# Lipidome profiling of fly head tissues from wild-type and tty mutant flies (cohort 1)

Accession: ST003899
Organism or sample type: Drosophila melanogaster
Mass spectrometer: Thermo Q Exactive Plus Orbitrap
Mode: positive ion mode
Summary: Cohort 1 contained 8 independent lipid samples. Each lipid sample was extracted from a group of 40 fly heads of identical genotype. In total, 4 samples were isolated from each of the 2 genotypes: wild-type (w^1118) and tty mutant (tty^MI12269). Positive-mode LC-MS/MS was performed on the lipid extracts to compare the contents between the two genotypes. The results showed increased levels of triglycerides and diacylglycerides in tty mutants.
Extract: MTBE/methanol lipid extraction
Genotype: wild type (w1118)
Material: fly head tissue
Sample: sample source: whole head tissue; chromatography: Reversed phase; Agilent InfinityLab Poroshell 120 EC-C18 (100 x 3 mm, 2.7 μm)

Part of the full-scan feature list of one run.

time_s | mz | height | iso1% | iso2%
997 | 400.254 | 6.4e4 | - | -
997 | 659.576 | 1.9e5 | - | -
997 | 531.890 | 7.3e4 | - | -
997 | 306.264 | 6.5e4 | - | -
997 | 305.252 | 5.6e4 | - | -
997 | 310.261 | 5.3e4 | - | -
997 | 316.321 | 5.0e4 | - | -
998 | 378.324 | 5.2e5 | - | -
998 | 859.776 | 7.1e4 | - | -
998 | 384.295 | 5.9e4 | - | -
998 | 923.875 | 2.2e5 | - | -
998 | 832.241 | 9.0e4 | - | -
998 | 403.232 | 8.5e4 | - | -
999 | 578.523 | 2.6e5 | - | -
999 | 603.535 | 1.3e5 | - | -
999 | 833.760 | 1.1e5 | - | -
999 | 821.778 | 9.1e4 | - | -
999 | 579.535 | 7.1e4 | - | -
999 | 369.352 | 7.0e4 | - | -
999 | 516.427 | 4.9e4 | - | -
999 | 855.799 | 1.2e5 | - | -
999 | 660.580 | 8.7e4 | - | -
1000 | 364.233 | 2.3e5 | - | -
1000 | 326.254 | 6.5e4 | - | -
1000 | 849.997 | 5.4e4 | - | -
1000 | 301.141 | 5.3e4 | - | -
1000 | 529.890 | 5.2e4 | - | -
1000 | 680.635 | 5.0e4 | - | -
1000 | 963.905 | 1.9e5 | - | -
1000 | 529.440 | 1.1e5 | - | -
1000 | 907.816 | 7.3e4 | - | -
1000 | 741.526 | 7.3e4 | - | -
1000 | 717.526 | 6.3e4 | - | -
1000 | 625.969 | 6.0e4 | - | -
1000 | 875.977 | 5.2e4 | - | -
1000 | 750.661 | 5.1e4 | - | -
1001 | 926.800 | 5.6e4 | - | -
1001 | 591.948 | 1.3e5 | - | -
1001 | 507.424 | 9.6e4 | - | -
1001 | 604.538 | 6.0e4 | - | -
1001 | 352.306 | 5.7e4 | - | -
1001 | 760.221 | 5.6e4 | - | -
1002 | 858.790 | 2.5e5 | - | -
1002 | 973.898 | 2.4e5 | - | -
1002 | 820.776 | 1.5e5 | - | -
1002 | 764.575 | 1.1e5 | - | -
1002 | 579.525 | 7.2e4 | - | -
1002 | 847.794 | 5.4e4 | - | -
1002 | 549.471 | 5.2e4 | - | -
1002 | 884.808 | 5.1e4 | - | -
1002 | 626.588 | 7.0e4 | - | -
1003 | 840.793 | 2.2e5 | - | -
1003 | 611.185 | 7.3e4 | - | -
1003 | 609.638 | 7.1e4 | - | -
1003 | 663.454 | 6.9e4 | 56 | -
1003 | 972.895 | 2.9e5 | - | -
1003 | 654.610 | 2.2e5 | 18 | -
1003 | 986.911 | 1.8e5 | 97 | -
1003 | 859.794 | 1.3e5 | 47 | -
1003 | 631.543 | 1.2e5 | - | -
1003 | 624.237 | 6.0e4 | - | -
1003 | 612.182 | 5.2e4 | - | -
1003 | 573.488 | 5.1e4 | - | -
1003 | 898.735 | 5.0e4 | - | -
1004 | 383.358 | 5.5e5 | 13 | -
1004 | 681.558 | 8.8e4 | - | -
1004 | 366.324 | 7.3e4 | - | -
1004 | 487.359 | 5.3e4 | - | -
1004 | 610.564 | 5.3e4 | - | -
1004 | 398.386 | 4.9e5 | - | -
1004 | 363.228 | 7.5e4 | - | -
1004 | 758.606 | 5.2e4 | - | -
1006 | 365.320 | 2.5e5 | - | -
1006 | 783.764 | 1.6e5 | 35 | -
1006 | 608.634 | 1.3e5 | - | -
1006 | 846.791 | 9.1e4 | - | -
1006 | 893.756 | 7.3e4 | 81 | -
1006 | 816.708 | 6.8e4 | 71 | -
1006 | 926.802 | 5.0e4 | - | -
1006 | 880.860 | 5.0e4 | - | -
1006 | 878.852 | 2.5e5 | - | -
1006 | 609.561 | 7.4e4 | - | -
1006 | 1046.934 | 6.7e4 | - | -
1006 | 582.619 | 5.2e4 | - | -
1007 | 914.818 | 2.3e5 | 64 | -
1007 | 870.761 | 2.1e5 | 36 | -
1007 | 907.773 | 1.8e5 | 68 | -
1007 | 811.785 | 1.4e5 | - | -
1007 | 929.836 | 1.4e5 | - | -
1007 | 399.390 | 9.0e4 | - | -
1007 | 378.358 | 5.8e4 | - | -
1007 | 657.558 | 3.2e5 | 48 | -
1007 | 782.760 | 2.6e5 | - | -
1007 | 791.749 | 2.1e5 | 58 | -
1007 | 634.650 | 8.9e4 | - | -
1007 | 879.741 | 8.6e4 | - | -
1007 | 717.526 | 5.4e4 | - | -
1007 | 371.205 | 5.0e4 | - | -
1008 | 353.175 | 5.4e4 | - | -
1008 | 591.608 | 5.0e4 | - | -
1009 | 537.525 | 4.1e5 | 46 | -
1009 | 869.757 | 3.7e5 | - | -
1009 | 563.540 | 3.2e5 | - | -
1009 | 813.731 | 1.9e5 | - | -
1009 | 879.856 | 1.8e5 | - | -
1009 | 928.833 | 1.8e5 | - | -
1009 | 409.383 | 1.2e5 | 40 | -
1009 | 589.556 | 1.0e5 | - | -
1009 | 772.651 | 8.4e4 | - | -
1009 | 522.460 | 5.5e4 | - | -
1009 | 829.719 | 5.5e4 | - | -
1010 | 892.867 | 2.6e5 | 65 | 25
1010 | 640.603 | 8.8e4 | - | -
1010 | 773.664 | 6.2e4 | - | -
1011 | 396.371 | 3.0e5 | 14 | -
1011 | 814.735 | 1.7e5 | - | -
1011 | 905.871 | 1.3e5 | - | -
1011 | 817.765 | 1.3e5 | 61 | -
1011 | 645.559 | 1.1e5 | - | -
1011 | 793.784 | 6.0e4 | - | -
1011 | 798.667 | 5.9e4 | - | -
1011 | 743.617 | 5.8e4 | - | -
1011 | 775.754 | 1.6e5 | 69 | -
1011 | 344.158 | 1.1e5 | - | -
1011 | 547.472 | 6.4e4 | - | -
1011 | 833.242 | 5.5e4 | - | -
1011 | 530.443 | 5.0e4 | - | -
1012 | 895.773 | 2.0e5 | 55 | -
1012 | 450.277 | 8.4e4 | - | -
1012 | 413.266 | 5.6e4 | - | -
1012 | 917.837 | 4.8e5 | - | -
1012 | 825.695 | 2.0e5 | 58 | -
1012 | 919.888 | 1.7e5 | - | -
1012 | 564.544 | 1.3e5 | - | -
1012 | 866.766 | 8.4e4 | - | -
1012 | 596.634 | 7.5e4 | - | -
1012 | 851.711 | 6.8e4 | - | -
1012 | 841.754 | 5.9e4 | - | -
1012 | 843.781 | 5.9e4 | - | -
1012 | 420.296 | 5.1e4 | - | -
1013 | 622.650 | 1.1e5 | 53 | -
1013 | 746.636 | 6.3e4 | - | -
1013 | 815.738 | 5.6e4 | - | -
1013 | 698.255 | 6.5e4 | 67 | -
1013 | 687.548 | 5.5e4 | - | -
1014 | 694.650 | 4.4e5 | 43 | 16
1014 | 839.747 | 2.5e5 | 79 | -
1014 | 904.868 | 2.3e5 | - | -
1014 | 493.408 | 1.5e5 | - | -
1014 | 776.859 | 9.4e4 | 73 | -
1014 | 534.886 | 8.6e4 | - | -
1014 | 361.184 | 6.0e4 | - | -
1014 | 931.889 | 5.7e4 | - | -
1014 | 378.358 | 5.3e4 | - | -
1014 | 464.374 | 5.0e4 | - | -
1014 | 938.901 | 4.9e4 | - | -
1014 | 458.421 | 3.5e5 | - | -
1014 | 822.791 | 3.0e5 | - | -
1014 | 825.773 | 2.6e5 | - | -
1014 | 663.598 | 2.6e5 | - | -
1014 | 918.884 | 2.5e5 | - | -
1014 | 865.763 | 1.0e5 | - | -
1014 | 641.607 | 5.6e4 | - | -
1014 | 516.427 | 5.5e4 | - | -
1014 | 920.891 | 5.2e4 | - | -
1014 | 535.455 | 4.9e4 | - | -
1015 | 685.579 | 1.0e5 | - | -
1015 | 788.544 | 5.8e4 | - | -
1016 | 825.772 | 2.4e5 | - | -
1016 | 944.901 | 8.1e4 | 75 | -
1016 | 425.363 | 5.7e4 | - | -
1016 | 399.399 | 5.7e4 | - | -
1017 | 823.795 | 1.8e5 | 30 | -
1017 | 885.779 | 1.6e5 | - | -
1017 | 577.498 | 7.7e4 | - | -
1017 | 448.350 | 6.1e4 | - | -
1017 | 951.907 | 5.9e4 | - | -
1018 | 975.915 | 2.2e5 | - | -
1018 | 690.619 | 1.1e5 | - | -
1018 | 930.885 | 8.6e4 | - | -
1018 | 798.667 | 6.3e4 | - | -
1018 | 899.747 | 6.2e4 | - | -
1018 | 465.296 | 5.6e4 | - | -
1018 | 579.535 | 5.5e4 | - | -
1018 | 399.347 | 7.8e4 | - | -
1019 | 692.634 | 2.6e5 | 54 | -
1019 | 760.586 | 5.6e4 | - | -
1019 | 309.258 | 5.4e5 | 28 | -
1019 | 706.650 | 5.2e5 | - | -
1019 | 974.912 | 3.0e5 | - | -
1019 | 886.822 | 2.8e5 | 76 | -
1019 | 825.772 | 2.6e5 | - | -
1019 | 382.346 | 2.1e5 | - | -
1019 | 950.902 | 1.9e5 | - | -
1019 | 849.810 | 1.6e5 | - | -
1019 | 989.931 | 1.4e5 | 51 | -
1019 | 937.899 | 1.2e5 | - | -
1019 | 942.849 | 8.7e4 | - | -
1019 | 691.622 | 7.2e4 | - | -
1019 | 605.551 | 7.0e4 | - | -
1019 | 379.101 | 5.2e4 | - | -
1020 | 337.289 | 7.7e4 | - | -
1020 | 384.295 | 6.0e4 | - | -
1020 | 324.217 | 5.7e4 | - | -
1020 | 760.221 | 5.5e4 | - | -
1020 | 699.548 | 5.4e4 | - | -
1021 | 848.807 | 2.6e5 | - | -
1021 | 372.319 | 2.2e5 | - | -
1021 | 838.782 | 1.7e5 | - | -
1021 | 432.332 | 1.1e5 | - | -
1022 | 365.237 | 5.6e4 | - | -
1022 | 350.217 | 5.2e4 | - | -
1022 | 909.788 | 3.5e5 | 63 | 28
1022 | 988.927 | 2.5e5 | - | -
1022 | 825.774 | 2.2e5 | - | -
1022 | 765.578 | 7.7e4 | - | -
1022 | 816.709 | 6.2e4 | - | -
1023 | 707.653 | 2.7e5 | - | -
1023 | 447.347 | 2.1e5 | - | -
1023 | 479.393 | 1.4e5 | - | -
1023 | 704.634 | 8.6e4 | - | -
1023 | 943.853 | 7.6e4 | - | -
1023 | 746.570 | 6.2e4 | - | -
1023 | 323.273 | 5.4e4 | - | -
1023 | 698.630 | 4.9e4 | - | -
1024 | 654.619 | 4.6e5 | 47 | 16
1024 | 798.667 | 5.2e4 | - | -
1024 | 637.593 | 2.0e5 | 54 | -
1024 | 659.575 | 1.5e5 | - | -
1024 | 874.823 | 8.0e4 | 78 | -
1024 | 352.306 | 5.5e4 | - | -
1025 | 868.825 | 1.3e5 | - | -
1025 | 1001.931 | 5.9e4 | - | -
1025 | 444.405 | 6.5e4 | - | -
1025 | 610.650 | 6.2e4 | - | -
1025 | 353.175 | 5.6e4 | - | -
1026 | 341.305 | 6.1e4 | - | -
1027 | 1059.000 | 9.4e4 | - | -
1027 | 867.822 | 3.1e5 | - | -
1027 | 325.289 | 1.2e5 | - | -
1027 | 810.792 | 1.1e5 | 79 | -
1027 | 636.666 | 1.1e5 | 44 | -
1027 | 838.784 | 1.0e5 | - | -
1027 | 660.578 | 7.8e4 | - | -
1028 | 311.273 | 3.2e5 | 24 | -
1028 | 327.008 | 1.4e5 | - | -
1028 | 825.772 | 1.4e5 | - | -
1028 | 897.789 | 1.2e5 | 76 | -
1028 | 366.264 | 8.5e4 | - | -
1028 | 935.805 | 5.1e4 | - | -
1028 | 313.289 | 2.1e5 | 28 | -
1028 | 921.904 | 1.3e5 | - | -
1028 | 662.682 | 6.4e4 | - | -
1028 | 625.969 | 5.5e4 | - | -
1029 | 906.884 | 2.2e5 | - | -
1029 | 956.865 | 1.2e5 | 74 | -
1029 | 549.507 | 5.2e4 | - | -
1029 | 565.556 | 2.3e5 | - | -
1029 | 842.766 | 1.8e5 | - | -
1029 | 537.525 | 1.7e5 | 37 | -
1029 | 460.364 | 1.7e5 | 31 | -
1029 | 384.361 | 1.6e5 | - | -
1029 | 710.672 | 7.1e4 | - | -
1029 | 363.228 | 6.7e4 | - | -
1029 | 1060.004 | 6.6e4 | - | -
1029 | 772.651 | 5.2e4 | - | -
1029 | 326.254 | 5.0e4 | - | -
1030 | 420.319 | 2.0e5 | 13 | -
1030 | 687.596 | 1.8e5 | - | -
1030 | 399.389 | 1.8e5 | - | -
1030 | 920.900 | 2.2e5 | - | -
1030 | 382.316 | 6.0e4 | - | -
1030 | 717.526 | 5.1e4 | - | -
1031 | 907.887 | 1.5e5 | 34 | -
1031 | 563.540 | 1.1e5 | 41 | -
1031 | 843.769 | 6.0e4 | - | -
1031 | 708.666 | 3.7e5 | 58 | -
1031 | 841.762 | 3.4e5 | - | -
1031 | 819.781 | 1.9e5 | - | -
1031 | 591.571 | 1.5e5 | 44 | -
1031 | 839.817 | 1.5e5 | - | -
1031 | 673.590 | 1.3e5 | - | -
1031 | 825.773 | 1.3e5 | - | -
1031 | 848.806 | 6.8e4 | - | -
1031 | 642.619 | 5.2e4 | - | -
1032 | 409.383 | 2.5e5 | - | -
1032 | 566.559 | 8.3e4 | - | -
1032 | 869.784 | 6.4e4 | - | -
1032 | 922.907 | 6.2e4 | - | -
1032 | 853.803 | 1.2e5 | - | -
1033 | 867.778 | 2.9e5 | - | -
1033 | 890.850 | 1.6e5 | - | -
1033 | 923.804 | 1.1e5 | 56 | -
1033 | 845.796 | 9.5e4 | 71 | -
1033 | 674.593 | 6.3e4 | - | -
1033 | 717.601 | 5.4e4 | - | -
1033 | 310.201 | 5.0e4 | - | -
1034 | 868.781 | 2.0e5 | - | -
1034 | 891.857 | 1.0e5 | - | -
1035 | 946.916 | 1.4e5 | 69 | -
1035 | 818.905 | 9.4e4 | - | -
1035 | 410.386 | 8.1e4 | - | -
1035 | 820.782 | 5.2e4 | - | -
1035 | 864.830 | 5.4e5 | 23 | -
1035 | 343.154 | 4.0e5 | - | -
1035 | 932.900 | 1.4e5 | 92 | -
1035 | 1031.952 | 7.8e4 | 81 | 53
1035 | 833.242 | 5.2e4 | - | -
1035 | 508.926 | 5.1e4 | - | -
1035 | 951.915 | 5.1e4 | - | -
1036 | 650.681 | 1.3e5 | 59 | -
1036 | 316.126 | 5.5e4 | - | -
1037 | 521.440 | 1.2e5 | - | -
1037 | 624.666 | 6.9e4 | - | -
1037 | 385.383 | 6.7e4 | - | -
1037 | 301.289 | 6.3e4 | - | -
1037 | 819.909 | 6.2e4 | - | -
1037 | 944.864 | 3.9e5 | 78 | -
1037 | 689.694 | 1.9e5 | - | -
1037 | 388.342 | 1.7e5 | - | -
1037 | 853.805 | 9.4e4 | - | -
1037 | 687.678 | 6.9e4 | - | -
1037 | 656.635 | 5.5e4 | - | -
1038 | 851.824 | 1.5e5 | - | -
1038 | 893.793 | 1.0e5 | 54 | -
1038 | 885.788 | 8.7e4 | - | -
1038 | 679.692 | 6.3e4 | - | -
1038 | 970.880 | 5.8e4 | - | -
1038 | 400.254 | 5.7e4 | - | -
1038 | 504.931 | 4.9e4 | - | -
1039 | 882.840 | 2.4e5 | 24 | -
1039 | 850.821 | 2.6e5 | - | -
1039 | 1002.943 | 9.4e4 | - | -
1039 | 386.378 | 9.0e4 | - | -
1039 | 673.666 | 6.9e4 | - | -
1039 | 852.829 | 5.5e4 | - | -
1040 | 935.884 | 2.3e5 | - | -
1040 | 1026.996 | 2.0e5 | 80 | 34
1040 | 976.927 | 2.0e5 | 74 | 26
1040 | 658.652 | 1.6e5 | 52 | -
1040 | 371.367 | 1.1e5 | 35 | -
1040 | 435.315 | 8.0e4 | - | -
1040 | 804.890 | 5.4e4 | - | -
1040 | 430.259 | 4.1e5 | - | -
1041 | 690.697 | 9.1e4 | - | -
1041 | 915.858 | 7.6e4 | - | -
1041 | 369.126 | 7.1e4 | - | -
1041 | 696.608 | 6.6e4 | - | -
1041 | 702.703 | 5.6e4 | - | -
1041 | 990.943 | 1.7e5 | 75 | 28
1041 | 699.605 | 1.6e5 | 56 | -
1041 | 327.078 | 4.9e4 | - | -
1042 | 911.804 | 3.2e5 | - | -
1042 | 717.725 | 5.5e4 | - | -
1042 | 535.456 | 5.1e4 | - | -
1042 | 549.508 | 5.0e4 | - | -
1042 | 937.820 | 1.8e5 | - | -
1042 | 876.837 | 1.6e5 | 65 | -
1042 | 914.854 | 7.8e4 | - | -
1042 | 729.563 | 5.8e4 | - | -
1042 | 427.378 | 5.6e4 | - | -
1043 | 1003.946 | 7.1e4 | - | -
1043 | 960.891 | 1.9e5 | - | -
1043 | 1016.959 | 6.8e4 | 88 | -
1043 | 722.681 | 6.5e4 | 62 | -
1044 | 677.623 | 1.4e5 | - | -
1044 | 963.836 | 7.7e4 | - | -
1044 | 1028.958 | 5.1e4 | - | -
1044 | 912.807 | 1.8e5 | 38 | -
1045 | 399.398 | 1.2e5 | 36 | -
1045 | 938.823 | 1.1e5 | - | -
1045 | 359.316 | 9.7e4 | - | -
1045 | 964.839 | 5.1e4 | - | -
1046 | 392.288 | 2.4e5 | 15 | -
1046 | 315.123 | 2.1e5 | - | -
1046 | 706.650 | 2.0e5 | 60 | -
1046 | 332.149 | 1.7e5 | - | -
1046 | 449.912 | 7.5e4 | - | -
1046 | 825.773 | 7.2e4 | - | -
1047 | 985.899 | 1.3e5 | - | -
1049 | 984.896 | 1.9e5 | - | -
1050 | 667.631 | 7.3e4 | - | -
1050 | 638.681 | 6.3e4 | - | -
1051 | 895.852 | 9.8e4 | - | -
1051 | 1125.047 | 5.4e4 | 89 | -
1051 | 825.772 | 6.5e4 | - | -
1052 | 428.892 | 1.4e5 | - | -
1052 | 711.685 | 1.1e5 | - | -
1053 | 710.682 | 1.9e5 | - | -
1053 | 935.920 | 8.8e4 | 38 | -
1053 | 376.342 | 6.4e4 | - | -
1054 | 566.559 | 7.4e4 | - | -
1054 | 925.820 | 6.7e4 | - | -
1055 | 893.873 | 1.1e5 | 30 | -
1055 | 949.935 | 7.8e4 | 38 | -
1055 | 869.794 | 3.0e5 | 68 | 20
1055 | 565.556 | 1.5e5 | - | -
1055 | 934.916 | 1.3e5 | - | -
1055 | 847.812 | 9.8e4 | - | -
1055 | 951.836 | 9.5e4 | - | -
